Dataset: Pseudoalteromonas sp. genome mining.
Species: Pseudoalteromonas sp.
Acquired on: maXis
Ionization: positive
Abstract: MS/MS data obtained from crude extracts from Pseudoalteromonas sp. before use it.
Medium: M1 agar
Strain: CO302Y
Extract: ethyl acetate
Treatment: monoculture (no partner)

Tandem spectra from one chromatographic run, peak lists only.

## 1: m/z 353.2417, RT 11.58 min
+++ (20-100%): m/z 136.109 / 260.198
++ (5-20%): m/z 97.086 / 98.087 / 109.102 / 110.092 / 121.093 / 122.095 / 137.119 / 162.084 / 178.161 / 197.192 / 221.210 / 222.211 / 246.185 / 267.199 / 279.165 / 325.233 / 334.195 / 339.242 / 339.263 / 351.333

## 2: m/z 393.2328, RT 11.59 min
+++ (20-100%): m/z 124.118 / 125.098 / 135.127 / 137.091 / 148.987 / 149.087 / 185.070 / 208.207 / 211.196 / 223.093 / 235.147 / 239.111 / 248.091 / 258.212 / 313.201 / 319.190 / 348.222 / 363.238 / 377.218 / 390.353 / 391.202 / 391.286

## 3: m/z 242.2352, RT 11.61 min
+++ (20-100%): m/z 143.072 / 144.075 / 186.181 / 240.228
++ (5-20%): m/z 110.092 / 156.079 / 170.094 / 175.147 / 187.193 / 211.121
+ (0-5%): m/z 102.091 / 131.042 / 133.097 / 145.084 / 157.080 / 157.102 / 161.133 / 167.116 / 198.113 / 222.235 / 240.119

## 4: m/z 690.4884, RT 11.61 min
+++ (20-100%): m/z 393.250 / 394.254
++ (5-20%): m/z 319.222 / 320.253
+ (0-5%): m/z 321.246 / 371.267 / 395.260

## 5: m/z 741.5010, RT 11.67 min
+++ (20-100%): m/z 371.267
++ (5-20%): m/z 117.089 / 233.173 / 320.257 / 353.259 / 369.232 / 372.267 / 393.248 / 467.315 / 563.382
+ (0-5%): m/z 124.080 / 197.124 / 298.269 / 354.262 / 371.168 / 445.246 / 447.270 / 506.336 / 679.465 / 737.522 / 739.496 / 741.497

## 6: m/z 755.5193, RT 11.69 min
+++ (20-100%): m/z 115.073 / 157.120 / 215.163
++ (5-20%): m/z 99.079 / 117.089 / 124.080 / 146.091 / 158.122 / 168.107 / 197.123 / 233.172 / 339.240 / 361.223 / 383.216 / 563.370 / 621.423 / 738.525 / 752.496 / 752.524 / 752.993 / 753.468 / 753.512

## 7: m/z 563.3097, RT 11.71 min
+++ (20-100%): m/z 245.149
++ (5-20%): m/z 246.153 / 341.173 / 545.323
+ (0-5%): m/z 257.074 / 272.101 / 296.220 / 546.324 / 561.326

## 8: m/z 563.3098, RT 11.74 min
+++ (20-100%): m/z 245.150 / 252.230 / 280.262 / 296.221 / 561.317 / 561.396
++ (5-20%): m/z 117.054 / 163.101 / 257.068 / 279.081 / 281.265 / 282.208 / 298.266 / 308.294 / 310.313 / 339.240 / 341.174 / 353.262 / 409.234 / 424.247 / 545.323 / 546.307

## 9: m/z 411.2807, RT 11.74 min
+++ (20-100%): m/z 136.109 / 393.290 / 394.291
++ (5-20%): m/z 97.085 / 206.188 / 207.196 / 208.202 / 239.116 / 323.247 / 339.245 / 351.244 / 365.291
+ (0-5%): m/z 186.088 / 192.172 / 193.182 / 253.131 / 279.149 / 280.158 / 282.218 / 350.239 / 381.287 / 395.294

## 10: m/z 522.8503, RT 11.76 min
+++ (20-100%): m/z 505.341 / 506.343
++ (5-20%): m/z 117.088 / 175.132 / 233.170 / 351.244 / 353.256 / 363.241 / 389.250 / 487.329 / 488.334 / 507.357
+ (0-5%): m/z 135.101 / 291.214 / 313.196 / 339.243 / 352.242 / 377.217 / 480.259 / 489.338 / 508.359 / 521.338

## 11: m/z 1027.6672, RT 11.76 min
+++ (20-100%): m/z 117.089 / 175.129 / 233.175 / 234.176 / 1022.761 / 1023.752 / 1024.763 / 1025.712
++ (5-20%): m/z 115.076 / 176.136 / 291.221 / 445.256

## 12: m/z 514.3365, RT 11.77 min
+++ (20-100%): m/z 117.091 / 144.075 / 175.130 / 233.171 / 237.102 / 292.216 / 325.227 / 339.243 / 340.255 / 371.246 / 389.263 / 429.286 / 433.273 / 439.227 / 447.297 / 487.322 / 493.349 / 494.351 / 495.289 / 505.330 / 506.345 / 511.286

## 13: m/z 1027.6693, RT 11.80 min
+++ (20-100%): m/z 99.084 / 117.090 / 175.132 / 176.135 / 177.113 / 230.145 / 233.175 / 349.255 / 353.218 / 365.209 / 407.297 / 433.301 / 434.292 / 447.282 / 503.380 / 584.504 / 604.297 / 1023.762 / 1024.749 / 1025.653 / 1025.693 / 1025.759

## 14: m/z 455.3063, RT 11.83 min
+++ (20-100%): m/z 146.060 / 164.015 / 216.136
++ (5-20%): m/z 126.049 / 132.040 / 136.110 / 151.109 / 164.142 / 211.126 / 222.181 / 224.198 / 229.086 / 277.259 / 298.262 / 325.218 / 339.241 / 340.249 / 351.250 / 391.264 / 419.289 / 435.258 / 437.319

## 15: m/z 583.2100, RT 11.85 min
+++ (20-100%): m/z 269.011 / 287.021 / 288.023 / 305.032
++ (5-20%): m/z 270.011 / 271.010 / 289.019 / 306.035 / 356.137 / 363.055 / 381.062
+ (0-5%): m/z 162.125 / 229.000 / 307.032 / 325.227 / 357.142 / 365.033 / 383.044

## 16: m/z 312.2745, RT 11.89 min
+++ (20-100%): m/z 95.084 / 107.083 / 121.100 / 135.114 / 294.277 / 295.264 / 296.266
++ (5-20%): m/z 96.088 / 97.099 / 99.079 / 100.044 / 109.012 / 109.099 / 113.094 / 119.082 / 123.109 / 133.099 / 163.145 / 177.159 / 233.225 / 248.079 / 251.234

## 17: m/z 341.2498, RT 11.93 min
+++ (20-100%): m/z 280.261
++ (5-20%): m/z 210.218 / 281.266

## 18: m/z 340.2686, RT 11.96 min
+++ (20-100%): m/z 280.261
++ (5-20%): m/z 210.220 / 281.266
+ (0-5%): m/z 98.056 / 136.112 / 282.265 / 298.276

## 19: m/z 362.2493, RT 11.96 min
+++ (20-100%): m/z 108.042 / 126.055 / 280.261 / 281.267 / 344.259 / 360.358
++ (5-20%): m/z 107.064 / 120.079 / 127.060 / 135.101 / 149.062 / 152.070 / 162.120 / 163.089 / 176.070 / 178.117 / 201.061 / 217.130 / 288.204 / 306.233 / 317.190 / 360.284

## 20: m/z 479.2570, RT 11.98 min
+++ (20-100%): m/z 185.997 / 257.078 / 294.169 / 419.273 / 434.197 / 477.268
++ (5-20%): m/z 127.050 / 133.084 / 162.101 / 198.087 / 225.045 / 258.078 / 272.101 / 317.243 / 353.249 / 375.238 / 377.242 / 401.255 / 416.179 / 421.223 / 432.200 / 437.284

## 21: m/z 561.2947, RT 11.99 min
+++ (20-100%): m/z 257.079 / 407.305 / 559.380 / 559.514
++ (5-20%): m/z 131.069 / 136.062 / 172.076 / 198.084 / 210.218 / 280.260 / 294.280 / 325.227 / 339.237 / 377.250 / 393.260 / 408.305 / 419.269 / 500.285 / 503.268 / 525.342 / 525.848 / 559.130

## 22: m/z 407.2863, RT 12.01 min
+++ (20-100%): m/z 136.109 / 200.105 / 206.189 / 207.196 / 208.201 / 246.183 / 323.246 / 350.229 / 351.239
++ (5-20%): m/z 97.086 / 122.093 / 136.074 / 137.110 / 172.111 / 204.171 / 238.108 / 239.116 / 251.117 / 296.237 / 379.312 / 389.297 / 405.246

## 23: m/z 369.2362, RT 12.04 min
+++ (20-100%): m/z 222.218 / 239.113 / 351.241 / 352.242 / 353.257
++ (5-20%): m/z 132.041 / 134.092 / 136.108 / 164.093 / 206.187 / 208.202 / 221.210 / 224.124 / 238.107 / 240.173 / 251.116 / 265.129 / 267.001 / 285.006 / 323.247 / 339.242 / 341.258

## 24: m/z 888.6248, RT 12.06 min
+++ (20-100%): m/z 157.120 / 215.163
++ (5-20%): m/z 99.079 / 115.073 / 117.089 / 158.125 / 175.130 / 233.172 / 273.206
+ (0-5%): m/z 216.166 / 251.183 / 331.243 / 389.284 / 425.316 / 463.257 / 871.640

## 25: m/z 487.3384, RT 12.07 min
+++ (20-100%): m/z 251.113 / 339.241 / 351.240 / 407.301 / 444.349 / 485.341
++ (5-20%): m/z 200.107 / 207.195 / 208.203 / 209.006 / 223.194 / 246.188 / 276.088 / 294.165 / 321.226 / 340.241 / 349.231 / 350.228 / 381.258 / 395.264 / 408.315 / 471.263

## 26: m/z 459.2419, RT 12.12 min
+++ (20-100%): m/z 131.043 / 310.233 / 325.224 / 421.321 / 441.271 / 457.344
++ (5-20%): m/z 136.113 / 150.121 / 161.066 / 185.104 / 253.125 / 291.198 / 295.282 / 336.220 / 339.229 / 350.233 / 353.268 / 364.254 / 377.256 / 387.236 / 393.260 / 457.267

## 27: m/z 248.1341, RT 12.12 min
+++ (20-100%): m/z 149.027
++ (5-20%): m/z 124.085 / 148.017 / 150.033 / 162.034
+ (0-5%): m/z 104.048 / 107.060 / 109.100 / 112.047 / 117.051 / 136.110 / 145.101 / 152.034 / 163.036 / 175.017 / 176.056 / 176.098 / 190.116 / 201.105 / 220.101 / 220.207 / 221.212

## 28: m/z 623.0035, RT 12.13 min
+++ (20-100%): m/z 393.967 / 455.986 / 475.987 / 477.988 / 540.002 / 558.012 / 620.440
++ (5-20%): m/z 289.941 / 290.922 / 331.956 / 351.962 / 361.223 / 391.978 / 395.968 / 413.974 / 415.971 / 419.233 / 457.981 / 459.294 / 477.305 / 541.004 / 619.448

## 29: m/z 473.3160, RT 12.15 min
+++ (20-100%): m/z 97.087 / 136.111 / 207.196 / 208.201 / 246.181 / 258.185 / 335.245 / 339.240 / 351.244 / 357.247 / 363.242 / 364.248 / 437.316 / 438.320 / 452.333 / 471.332
++ (5-20%): m/z 206.188 / 265.132 / 336.250 / 340.242 / 353.256 / 470.348

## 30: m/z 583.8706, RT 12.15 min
+++ (20-100%): m/z 115.075 / 117.092 / 175.132 / 233.176 / 234.174 / 255.155 / 269.010 / 313.192 / 331.207 / 339.242 / 340.236 / 353.252 / 369.246 / 389.256 / 545.365 / 563.371 / 581.127 / 581.351
++ (5-20%): m/z 186.118 / 210.124 / 582.134

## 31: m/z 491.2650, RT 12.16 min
+++ (20-100%): m/z 361.224 / 362.226 / 488.365
++ (5-20%): m/z 214.990 / 260.201 / 264.123 / 316.264 / 325.233 / 333.201 / 339.241 / 345.157 / 379.246 / 407.306 / 416.280 / 417.288 / 444.351 / 445.352 / 449.301 / 463.338 / 473.311 / 474.308 / 489.373

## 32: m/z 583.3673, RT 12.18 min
+++ (20-100%): m/z 117.090 / 175.130 / 233.172 / 339.242 / 340.242
++ (5-20%): m/z 131.070 / 255.156 / 313.197 / 331.204 / 341.247 / 353.256 / 371.238 / 379.276 / 389.254 / 429.280 / 447.294 / 487.321 / 505.334 / 563.391

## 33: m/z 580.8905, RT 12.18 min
+++ (20-100%): m/z 117.089 / 175.130 / 339.242
++ (5-20%): m/z 186.124 / 233.172 / 291.216 / 313.195 / 331.212 / 340.244 / 353.264 / 371.244 / 379.279 / 389.253 / 429.281 / 447.294 / 487.326 / 505.332 / 563.374 / 579.339 / 579.383
+ (0-5%): m/z 224.201 / 578.372

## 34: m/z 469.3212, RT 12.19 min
+++ (20-100%): m/z 136.110 / 221.212 / 265.129 / 349.261 / 353.254 / 377.257 / 378.260 / 451.332 / 452.332
++ (5-20%): m/z 97.085 / 218.190 / 220.203 / 239.118 / 260.197 / 339.246 / 350.266 / 351.239 / 365.258 / 367.277 / 375.240 / 395.265 / 433.313

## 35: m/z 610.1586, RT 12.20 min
+++ (20-100%): m/z 221.081 / 239.093 / 266.997 / 281.049 / 285.008 / 299.059 / 355.068 / 356.068
++ (5-20%): m/z 147.062 / 149.043 / 167.052 / 222.084 / 240.094 / 282.051 / 286.008 / 300.060 / 326.963 / 356.139 / 357.067 / 400.983 / 415.037 / 418.993

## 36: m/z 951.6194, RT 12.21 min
+++ (20-100%): m/z 115.074 / 157.119 / 158.121 / 159.135 / 175.132 / 215.164 / 233.174 / 467.301 / 508.203 / 911.619 / 947.709 / 948.709 / 949.699

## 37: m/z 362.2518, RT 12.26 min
+++ (20-100%): m/z 108.043
++ (5-20%): m/z 109.048 / 126.053 / 360.359
+ (0-5%): m/z 107.082 / 121.098 / 140.061 / 149.082 / 187.134 / 197.038 / 206.153 / 208.205 / 209.094 / 249.029 / 283.157 / 307.142 / 316.169 / 319.186 / 337.256 / 344.251 / 359.216 / 360.184

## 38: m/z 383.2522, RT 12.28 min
+++ (20-100%): m/z 239.115 / 339.241 / 365.257 / 366.258
++ (5-20%): m/z 122.095 / 134.097 / 136.110 / 150.092 / 220.202 / 222.218 / 236.235 / 238.108 / 253.130 / 254.186 / 291.170 / 336.227 / 337.261 / 353.259 / 355.272 / 381.283
+ (0-5%): m/z 265.133 / 367.267

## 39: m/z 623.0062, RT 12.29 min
+++ (20-100%): m/z 393.970 / 419.229 / 455.986 / 459.296 / 477.308 / 477.991 / 540.006 / 558.017 / 602.364 / 619.371 / 620.376 / 621.375
++ (5-20%): m/z 356.135 / 373.225 / 413.977 / 415.974 / 457.981 / 460.300 / 475.991 / 478.313 / 541.014 / 601.369

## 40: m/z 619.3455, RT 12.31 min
+++ (20-100%): m/z 393.970 / 455.986 / 477.990 / 540.005 / 558.015 / 601.358 / 602.364
++ (5-20%): m/z 184.036 / 331.953 / 339.245 / 351.955 / 353.259 / 373.225 / 389.221 / 410.158 / 413.977 / 415.964 / 416.238 / 434.253 / 475.989 / 573.369 / 617.334

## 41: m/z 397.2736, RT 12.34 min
+++ (20-100%): m/z 107.052 / 136.108 / 137.035 / 146.083 / 150.090 / 165.091 / 176.108 / 214.081 / 250.165 / 250.217 / 291.164 / 309.182 / 311.209 / 325.221 / 329.163 / 336.224 / 351.251 / 353.263 / 379.271 / 380.283 / 394.332 / 395.277

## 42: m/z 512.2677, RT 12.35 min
+++ (20-100%): m/z 136.109 / 197.078 / 207.193 / 237.099 / 339.241 / 340.245 / 349.227 / 467.308 / 475.331 / 493.342 / 494.350
++ (5-20%): m/z 144.043 / 208.201 / 239.113 / 323.249 / 341.260 / 351.240 / 465.341 / 466.282 / 495.351 / 509.352 / 510.347

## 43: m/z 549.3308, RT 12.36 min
+++ (20-100%): m/z 204.035 / 547.347
++ (5-20%): m/z 162.100 / 193.009 / 198.082 / 219.062 / 327.144 / 353.261 / 364.244 / 529.332 / 533.366 / 534.331 / 535.339 / 535.388 / 546.407
+ (0-5%): m/z 197.086 / 205.051 / 230.157 / 293.097 / 375.236 / 381.255 / 533.344

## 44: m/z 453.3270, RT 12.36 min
+++ (20-100%): m/z 435.336 / 436.341
++ (5-20%): m/z 97.086 / 136.110 / 206.188 / 207.196 / 339.240
+ (0-5%): m/z 150.088 / 208.203 / 220.208 / 228.140 / 239.115 / 246.182 / 309.228 / 323.250 / 324.258 / 337.226 / 351.243 / 352.247 / 353.250 / 407.338 / 437.340

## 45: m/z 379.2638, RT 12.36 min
+++ (20-100%): m/z 112.076 / 126.090 / 180.100 / 206.113 / 234.110 / 237.106 / 248.156 / 263.133 / 279.168 / 291.169 / 335.205 / 336.225 / 337.222 / 363.232 / 377.184 / 377.285
++ (5-20%): m/z 119.084 / 149.057 / 235.116 / 250.105 / 306.219 / 341.272

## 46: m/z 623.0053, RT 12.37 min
+++ (20-100%): m/z 393.970 / 455.988 / 477.991 / 540.004 / 558.016
++ (5-20%): m/z 274.932 / 287.942 / 289.944 / 331.952 / 333.948 / 339.241 / 351.958 / 391.973 / 395.958 / 413.977 / 415.970 / 419.230 / 475.990 / 477.309 / 541.005 / 620.438 / 621.434

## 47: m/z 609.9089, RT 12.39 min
+++ (20-100%): m/z 117.089 / 118.092 / 175.130 / 186.120 / 221.083 / 233.172 / 239.099 / 266.994 / 291.217 / 313.194 / 331.204 / 355.069 / 356.064 / 505.331 / 563.374 / 607.416
++ (5-20%): m/z 157.106 / 307.114 / 349.252 / 371.238 / 447.296 / 545.372

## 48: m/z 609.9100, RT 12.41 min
+++ (20-100%): m/z 117.088 / 175.131 / 186.122 / 233.172 / 291.215 / 355.068
++ (5-20%): m/z 115.073 / 215.147 / 221.082 / 234.175 / 255.158 / 313.193 / 331.205 / 356.065 / 371.247 / 389.253 / 429.280 / 447.293 / 487.323 / 505.329 / 603.404 / 607.423

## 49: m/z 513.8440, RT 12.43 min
+++ (20-100%): m/z 115.076 / 157.121 / 207.194 / 339.241 / 340.242 / 353.227 / 371.242 / 381.240 / 382.256 / 429.284 / 451.290 / 493.345 / 495.326 / 510.848
++ (5-20%): m/z 430.295 / 475.333 / 487.325 / 494.352 / 511.245 / 511.354 / 511.379 / 512.291

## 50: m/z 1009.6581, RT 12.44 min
+++ (20-100%): m/z 157.120 / 158.125 / 1005.750 / 1006.750
++ (5-20%): m/z 175.132 / 215.162 / 273.209 / 1007.759

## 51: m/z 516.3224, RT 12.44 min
+++ (20-100%): m/z 157.118 / 339.241 / 381.250 / 429.281 / 451.293 / 452.293 / 495.323
++ (5-20%): m/z 215.166 / 273.204 / 295.185 / 353.231 / 363.241 / 371.232 / 411.278 / 495.819 / 496.325

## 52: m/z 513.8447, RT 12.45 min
+++ (20-100%): m/z 115.075 / 157.121 / 215.162 / 339.242 / 340.248 / 381.253 / 429.275 / 451.292 / 493.344
++ (5-20%): m/z 99.078 / 117.088 / 197.079 / 353.230 / 371.239 / 382.256 / 393.286 / 452.295 / 475.334 / 494.353 / 495.328 / 505.342 / 511.348

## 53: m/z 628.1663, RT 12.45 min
+++ (20-100%): m/z 223.062 / 225.042 / 266.997 / 281.050 / 285.008 / 299.060 / 355.069 / 356.068
++ (5-20%): m/z 207.029 / 224.061 / 282.052 / 286.007 / 297.082 / 300.060 / 301.057 / 341.015 / 357.067 / 359.027 / 360.027 / 371.099 / 372.104 / 429.090

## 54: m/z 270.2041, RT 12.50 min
+++ (20-100%): m/z 168.100 / 207.147 / 225.158
++ (5-20%): m/z 126.087 / 140.106 / 167.114 / 169.102 / 179.118 / 226.143 / 226.158
+ (0-5%): m/z 98.059 / 124.113 / 155.132 / 175.119 / 190.073 / 198.133 / 218.195 / 224.121 / 227.163

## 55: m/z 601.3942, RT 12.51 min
+++ (20-100%): m/z 101.060 / 108.090 / 115.076 / 117.089 / 129.085 / 157.118 / 160.072 / 175.132 / 177.118 / 203.126 / 217.143 / 339.250 / 340.251 / 371.235 / 389.258 / 437.300 / 437.330 / 447.297 / 563.367 / 581.349 / 598.381 / 598.598

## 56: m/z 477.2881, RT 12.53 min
+++ (20-100%): m/z 361.223 / 362.230 / 432.206
++ (5-20%): m/z 123.112 / 133.089 / 157.083 / 205.168 / 225.048 / 268.772 / 308.198 / 344.276 / 345.158 / 377.281 / 403.231 / 403.280 / 433.315 / 434.198 / 443.306 / 459.296 / 460.307 / 475.324 / 475.416

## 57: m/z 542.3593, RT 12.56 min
+++ (20-100%): m/z 197.076 / 252.231 / 296.224 / 396.310
++ (5-20%): m/z 97.087 / 121.097 / 122.108 / 139.107 / 147.114 / 161.124 / 170.079 / 182.050 / 198.081 / 199.085 / 205.085 / 237.107 / 239.110 / 263.126 / 273.144 / 277.145 / 539.289 / 540.398

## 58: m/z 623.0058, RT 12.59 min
+++ (20-100%): m/z 477.992 / 540.006 / 558.016
++ (5-20%): m/z 245.939 / 268.095 / 290.920 / 331.952 / 333.947 / 339.240 / 351.957 / 393.965 / 413.975 / 415.970 / 419.228 / 455.982 / 457.988 / 459.298 / 475.992 / 477.305 / 478.312 / 541.012 / 621.434

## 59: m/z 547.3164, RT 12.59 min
+++ (20-100%): m/z 252.230 / 296.220 / 396.309 / 397.314
++ (5-20%): m/z 170.079 / 250.216 / 253.233 / 297.223 / 545.363
+ (0-5%): m/z 280.222 / 298.222 / 368.314 / 375.242 / 380.315 / 398.322

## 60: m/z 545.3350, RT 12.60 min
+++ (20-100%): m/z 252.229 / 296.220 / 396.309 / 397.312
++ (5-20%): m/z 170.080 / 253.232 / 280.225 / 297.223
+ (0-5%): m/z 97.088 / 250.216 / 270.166 / 368.316 / 380.317 / 398.313 / 543.382
